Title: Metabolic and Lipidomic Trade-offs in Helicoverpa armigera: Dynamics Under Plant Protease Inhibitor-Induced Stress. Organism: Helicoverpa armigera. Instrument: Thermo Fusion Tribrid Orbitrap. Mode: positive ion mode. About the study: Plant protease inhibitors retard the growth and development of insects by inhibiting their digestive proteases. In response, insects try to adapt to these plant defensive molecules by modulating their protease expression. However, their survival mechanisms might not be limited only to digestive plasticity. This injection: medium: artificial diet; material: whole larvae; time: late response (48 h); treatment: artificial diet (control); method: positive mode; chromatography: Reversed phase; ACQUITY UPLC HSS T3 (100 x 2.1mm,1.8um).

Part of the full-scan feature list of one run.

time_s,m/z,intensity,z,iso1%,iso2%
55,253.178,8.3e4,-,-,-
55,339.214,7.6e4,-,-,-
55,422.287,7.3e4,-,-,-
55,488.295,7.3e4,-,-,-
55,425.249,7.2e4,-,-,-
55,735.381,7.0e4,-,-,-
55,679.435,6.7e4,-,-,-
55,321.204,6.6e4,-,-,-
55,249.183,6.5e4,-,-,-
55,558.274,6.4e4,-,-,-
55,337.271,6.2e4,-,-,-
55,546.252,6.0e4,-,-,-
55,263.162,5.8e4,-,-,-
55,326.230,5.8e4,-,-,-
55,272.184,4.6e4,-,-,-
57,401.298,9.3e5,1,18,-
57,372.241,9.0e5,1,25,7
57,536.292,6.5e5,1,27,-
57,349.196,4.6e5,1,20,-
57,477.302,3.3e5,-,-,-
57,281.100,2.5e5,-,-,-
57,409.232,2.4e5,-,-,-
57,267.121,2.4e5,-,-,-
57,494.329,2.3e5,-,-,-
57,499.284,2.1e5,-,-,-
57,267.193,2.0e5,-,-,-
57,376.303,1.8e5,-,-,-
57,409.160,1.8e5,-,-,-
57,253.139,1.7e5,-,-,-
57,705.448,1.6e5,-,-,-
57,431.215,1.5e5,-,-,-
57,723.439,1.5e5,-,-,-
57,397.232,1.2e5,-,-,-
57,257.188,1.2e5,-,-,-
57,279.154,1.1e5,-,-,-
57,281.209,1.1e5,-,-,-
57,283.115,9.2e4,-,-,-
57,428.298,8.9e4,-,-,-
57,265.214,8.5e4,-,-,-
57,719.406,8.4e4,-,-,-
57,707.464,7.7e4,-,-,-
57,497.269,7.3e4,-,-,-
57,755.372,7.2e4,-,-,-
57,241.193,7.0e4,-,-,-
57,786.596,6.8e4,-,-,-
57,342.261,6.7e4,-,-,-
57,297.204,6.4e4,-,-,-
59,475.277,9.1e5,1,35,-
59,349.175,7.3e5,1,23,-
59,394.233,6.2e5,1,19,-
59,260.257,4.3e5,1,21,-
59,259.204,3.4e5,-,-,-
59,442.225,2.4e5,-,-,-
59,369.168,2.3e5,-,-,-
59,269.209,1.7e5,-,-,-
59,412.303,1.4e5,-,-,-
59,681.451,1.1e5,-,-,-
59,325.175,1.1e5,-,-,-
59,353.170,1.0e5,-,-,-
59,387.355,1.0e5,-,-,-
59,305.209,8.6e4,-,-,-
59,263.199,7.5e4,-,-,-
59,457.253,7.4e4,-,-,-
59,379.293,5.4e4,-,-,-
61,358.292,6.9e5,-,-,-
61,318.189,5.4e5,-,-,-
61,338.266,4.1e5,-,-,-
61,518.320,4.1e5,1,32,-
61,556.357,3.1e5,-,-,-
61,356.277,2.8e5,1,23,-
61,492.269,2.6e5,-,-,-
61,460.360,2.5e5,-,-,-
61,574.287,2.5e5,1,33,-
61,370.329,2.3e5,-,-,-
61,320.256,2.0e5,-,-,-
61,375.209,1.4e5,-,-,-
61,476.273,1.3e5,-,-,-
61,497.307,1.3e5,-,-,-
61,328.246,1.2e5,-,-,-
61,784.580,6.5e4,-,-,-
63,309.240,9.8e5,1,20,-
63,456.240,8.6e5,1,46,-
63,362.287,7.3e5,1,17,-
63,348.308,5.1e5,-,-,-
63,396.248,4.0e5,1,43,-
63,445.324,3.8e5,-,-,-
63,354.261,3.3e5,-,-,-
63,414.212,3.1e5,-,-,-
63,380.274,2.9e5,-,-,-
63,425.227,2.8e5,-,-,-
63,578.035,2.2e5,3,119,-
63,392.217,1.9e5,-,-,-
63,440.334,1.8e5,-,-,-
63,598.273,1.8e5,-,-,-
63,381.201,1.8e5,-,-,-
63,421.314,1.7e5,-,-,-
63,323.160,1.5e5,-,-,-
63,398.238,1.3e5,-,-,-
63,372.272,1.2e5,-,-,-
63,480.328,7.5e4,-,-,-
63,507.232,7.3e4,-,-,-
64,397.198,7.8e5,1,24,-
64,295.115,7.1e5,1,17,-
64,649.522,4.3e5,-,-,-
64,274.253,4.1e5,-,-,-
64,530.270,3.6e5,-,-,-
64,274.294,3.3e5,-,-,-
64,446.250,2.7e5,-,-,-
64,531.275,2.1e5,-,-,-
64,415.192,2.1e5,-,-,-
64,318.308,1.9e5,-,-,-
64,767.429,1.8e5,1,39,-
64,449.295,1.6e5,-,-,-
64,781.445,1.5e5,-,-,-
64,476.318,1.4e5,-,-,-
64,305.266,1.3e5,-,-,-
64,783.403,1.3e5,-,-,-
64,336.251,1.2e5,-,-,-
64,227.163,1.1e5,-,-,-
64,538.337,1.0e5,-,-,-
64,489.311,9.5e4,-,-,-
64,681.479,9.3e4,-,-,-
64,376.243,8.8e4,-,-,-
66,275.266,6.4e5,-,-,-
66,281.136,6.2e5,1,21,-
66,340.280,5.3e5,-,-,-
66,435.211,5.1e5,1,31,-
66,846.436,3.2e5,1,41,-
66,274.540,2.6e5,-,-,-
66,341.193,2.3e5,-,-,-
66,356.253,2.2e5,-,-,-
66,570.314,2.0e5,-,-,-
66,274.002,1.8e5,-,-,-
66,414.282,1.8e5,-,-,-
66,285.131,1.3e5,-,-,-
66,277.105,9.4e4,-,-,-
66,533.337,9.3e4,-,-,-
66,346.292,8.1e4,-,-,-
66,474.282,7.9e4,-,-,-
68,470.256,9.9e5,1,27,-
68,459.246,7.9e5,1,26,-
68,274.287,7.1e5,-,-,-
68,296.253,5.9e5,-,-,-
68,710.455,5.6e5,1,41,-
68,274.302,3.7e5,-,-,-
68,275.623,3.6e5,-,-,-
68,272.930,3.4e5,-,-,-
68,570.350,1.5e5,-,-,-
68,851.392,1.4e5,-,-,-
68,571.317,1.2e5,-,-,-
68,467.298,1.1e5,-,-,-
68,371.251,1.1e5,-,-,-
68,404.298,7.0e4,-,-,-
70,274.258,4.5e5,-,-,-
70,442.350,2.7e5,-,-,-
70,371.276,2.2e5,-,-,-
72,427.243,2.8e5,-,-,-
72,385.232,2.7e5,-,-,-
72,411.269,2.3e5,-,-,-
72,423.211,2.2e5,-,-,-
72,372.345,1.2e5,-,-,-
72,314.267,6.3e4,-,-,-
73,440.274,5.7e5,1,23,-
73,334.293,4.4e5,-,-,-
73,258.277,4.0e5,1,16,-
73,450.318,3.7e5,1,33,-
73,369.259,3.2e5,1,30,-
73,343.293,2.7e5,-,-,-
73,432.308,2.0e5,-,-,-
73,482.308,2.0e5,-,-,-
73,494.284,1.8e5,1,25,-
73,407.237,1.8e5,-,-,-
73,409.253,1.5e5,-,-,-
73,230.246,1.1e5,-,-,-
73,616.430,1.0e5,-,-,-
73,414.297,9.2e4,-,-,-
73,359.180,9.2e4,-,-,-
73,390.319,8.2e4,-,-,-
73,530.284,6.8e4,-,-,-
73,529.274,5.8e4,-,-,-
75,387.190,9.9e5,1,21,-
75,475.290,3.1e5,1,24,-
75,425.146,3.0e5,-,-,-
75,426.318,3.0e5,1,22,-
75,558.313,1.8e5,1,32,-
75,263.235,1.4e5,-,-,-
75,409.172,1.3e5,-,-,-
75,359.255,9.5e4,-,-,-
75,329.266,9.1e4,-,-,-
75,765.393,8.0e4,-,-,-
75,513.300,7.2e4,-,-,-
75,487.263,6.9e4,-,-,-
75,329.241,6.9e4,-,-,-
75,288.251,6.6e4,-,-,-
75,346.225,5.6e4,-,-,-
75,299.303,5.5e4,-,-,-
75,343.245,5.3e4,-,-,-
75,373.271,4.9e4,-,-,-
75,464.274,4.3e4,-,-,-
77,407.287,6.2e5,1,25,-
77,327.250,4.1e5,1,22,-
77,749.419,2.8e5,1,47,-
77,299.256,1.6e5,-,-,-
77,619.284,1.4e5,-,-,-
77,300.287,1.2e5,-,-,-
77,518.282,1.0e5,-,-,-
77,617.266,9.1e4,-,-,-
77,315.157,8.1e4,-,-,-
77,301.283,7.4e4,-,-,-
79,544.263,4.8e5,1,31,-
79,595.284,4.6e5,1,30,-
79,447.280,4.3e5,1,22,12
79,335.256,3.8e5,-,-,-
79,407.276,3.5e5,1,21,-
79,332.313,2.3e5,1,25,-
79,577.273,2.3e5,1,28,-
79,360.308,2.2e5,1,30,-
79,663.286,1.9e5,1,35,-
79,463.253,1.8e5,-,-,-
79,312.251,1.7e5,-,-,-
79,478.334,1.7e5,-,-,-
79,357.199,1.4e5,-,-,-
79,409.303,1.4e5,1,35,-
79,463.243,1.2e5,-,-,-
79,723.416,1.2e5,-,-,-
79,408.272,1.2e5,-,-,-
79,612.310,1.2e5,-,-,-
79,512.331,1.0e5,-,-,-
79,601.273,9.5e4,-,-,-
79,483.289,9.2e4,-,-,-
79,297.204,8.9e4,-,-,-
79,429.224,7.4e4,-,-,-
79,767.409,6.5e4,-,-,-
79,461.308,6.1e4,-,-,-
79,721.400,5.8e4,-,-,-
79,363.191,5.5e4,-,-,-
79,345.261,5.3e4,-,-,-
79,279.194,5.2e4,-,-,-
79,260.207,4.9e4,-,-,-
79,758.565,4.8e4,-,-,-
81,520.263,9.0e5,1,25,-
81,751.435,5.8e5,1,52,15
81,261.219,4.4e5,1,18,-
81,322.272,3.5e5,1,23,-
81,307.224,2.3e5,1,17,-
81,447.269,1.7e5,1,34,-
81,685.401,1.2e5,-,-,-
81,373.172,1.1e5,-,-,-
81,344.241,9.3e4,-,-,-
81,359.296,8.4e4,-,-,-
81,378.238,8.3e4,-,-,-
81,297.232,7.9e4,-,-,-
81,292.233,6.4e4,-,-,-
81,566.245,5.9e4,-,-,-
81,430.313,5.3e4,-,-,-
81,672.762,5.3e4,-,-,-
81,508.300,4.9e4,-,-,-
81,499.263,4.5e4,-,-,-
81,391.281,4.4e4,-,-,-
82,466.290,6.8e5,1,25,-
82,671.443,6.0e5,1,38,-
82,649.461,5.3e5,1,50,-
82,516.305,4.1e5,1,32,-
82,689.433,3.5e5,1,47,-
82,687.417,3.5e5,1,43,-
82,252.230,2.2e5,-,-,-
82,375.188,2.1e5,1,25,-
82,325.235,1.9e5,1,23,-
82,330.298,1.8e5,1,26,-
82,669.427,1.7e5,1,45,-
82,339.287,1.7e5,1,29,-
82,472.360,1.4e5,1,33,-
82,362.264,1.3e5,-,-,-
82,243.209,9.4e4,-,-,-
82,437.323,8.9e4,-,-,-
82,474.258,8.5e4,-,-,-
82,542.245,8.4e4,-,-,-
82,983.670,7.8e4,-,-,-
82,241.193,6.4e4,-,-,-
82,693.425,5.2e4,-,-,-
82,667.441,5.2e4,-,-,-
82,599.376,4.7e4,-,-,-
84,673.458,9.6e5,1,38,8
84,454.290,3.6e5,1,22,-
84,651.477,3.3e5,1,52,-
84,504.305,2.7e5,-,-,-
84,365.227,2.6e5,1,19,-
84,520.298,2.5e5,1,26,-
84,647.445,2.5e5,1,45,-
84,332.277,2.4e5,1,26,-
84,338.266,2.3e5,1,25,-
84,260.256,2.2e5,-,-,-
84,409.278,2.0e5,1,26,-
84,985.686,1.4e5,1,63,-
84,463.302,1.2e5,-,-,-
84,987.702,1.1e5,1,59,-
84,1009.684,8.8e4,1,55,-
84,400.339,8.8e4,-,-,-
84,1007.668,7.7e4,1,72,-
84,414.233,6.3e4,-,-,-
84,781.977,6.3e4,2,128,-
84,711.414,5.7e4,-,-,-
84,321.240,5.4e4,-,-,-
84,654.453,5.4e4,-,-,-
84,703.390,5.2e4,-,-,-
84,337.248,5.1e4,-,-,-
84,495.188,5.0e4,-,-,-
84,371.195,5.0e4,-,-,-
84,437.309,4.8e4,-,-,-
84,430.207,4.7e4,-,-,-
84,607.453,4.2e4,-,-,-
84,453.318,4.1e4,-,-,-
86,304.298,6.7e5,1,20,-
86,359.214,4.3e5,1,24,-
86,291.230,2.4e5,-,-,-
86,413.284,1.1e5,-,-,-
86,477.316,8.4e4,-,-,-
86,695.441,6.8e4,-,-,-
86,508.263,6.8e4,-,-,-
86,327.076,6.6e4,-,-,-
86,373.292,5.9e4,-,-,-
86,317.314,5.8e4,-,-,-
86,429.258,5.8e4,-,-,-
86,279.221,5.4e4,-,-,-
86,482.365,5.1e4,-,-,-
86,443.175,4.9e4,-,-,-
86,451.302,4.8e4,-,-,-
86,294.241,4.6e4,-,-,-
86,352.318,4.6e4,-,-,-
86,489.813,4.2e4,-,-,-
88,376.339,2.2e5,1,23,-
88,660.500,1.4e5,1,42,-
88,427.201,1.2e5,-,-,-
88,360.272,9.8e4,-,-,-
88,449.323,7.2e4,-,-,-
88,507.268,7.0e4,-,-,-
88,488.355,6.1e4,-,-,-
88,784.580,5.9e4,1,68,-
88,666.459,5.7e4,-,-,-
88,370.292,5.1e4,-,-,-
88,438.268,5.0e4,-,-,-
88,421.184,4.7e4,-,-,-
88,542.279,4.2e4,-,-,-
90,342.298,2.0e5,1,27,-
90,828.531,1.3e5,1,51,-
90,343.257,1.1e5,-,-,-
90,571.284,9.8e4,1,45,-
90,363.212,9.0e4,-,-,-
90,414.318,6.5e4,-,-,-
90,444.365,6.0e4,-,-,-
90,491.294,4.7e4,-,-,-
90,786.596,4.7e4,-,-,-
90,733.481,4.6e4,-,-,-
90,488.272,4.5e4,-,-,-
90,592.321,4.2e4,-,-,-
92,496.264,5.4e5,1,26,-
92,532.300,3.4e5,1,31,-
92,514.287,3.1e5,1,28,-
92,560.329,1.9e5,1,25,-
92,450.258,1.5e5,1,27,-
92,530.261,1.4e5,-,-,-
92,518.246,7.2e4,-,-,-
92,576.302,5.9e4,-,-,-
92,500.355,4.8e4,-,-,-
92,319.222,4.8e4,-,-,-
92,533.839,4.1e4,-,-,-
93,391.243,2.0e5,-,-,-
93,304.282,1.9e5,1,25,-
93,364.280,1.5e5,1,22,-
93,311.162,1.4e5,1,26,-
93,355.256,1.4e5,-,-,-
93,496.300,9.9e4,-,-,-
93,553.274,9.9e4,1,36,-
93,312.223,9.6e4,-,-,-
93,360.248,8.2e4,-,-,-
93,539.237,8.1e4,-,-,-
93,286.272,6.8e4,-,-,-
95,333.201,9.4e5,1,20,-
95,349.175,4.7e5,1,18,10
95,390.355,3.7e5,1,25,-
95,294.212,2.8e5,-,-,-
95,433.175,2.7e5,1,24,44
95,368.311,1.9e5,1,21,-
95,302.288,1.6e5,-,-,-
95,407.216,1.3e5,-,-,-
95,429.329,1.3e5,1,27,-
95,511.324,8.5e4,2,40,-
95,302.277,6.3e4,-,-,-
95,422.287,6.0e4,-,-,-
95,411.319,4.4e4,-,-,-
97,302.295,9.8e5,1,22,-
97,302.293,9.6e5,1,22,-
97,302.313,7.9e5,-,-,-
97,427.314,6.5e5,1,23,-
97,619.281,5.2e5,1,39,-
97,324.286,2.1e5,1,30,-
97,641.263,1.7e5,1,30,-
97,347.159,1.3e5,-,-,-
97,305.310,1.0e5,-,-,-
97,410.287,8.6e4,-,-,-
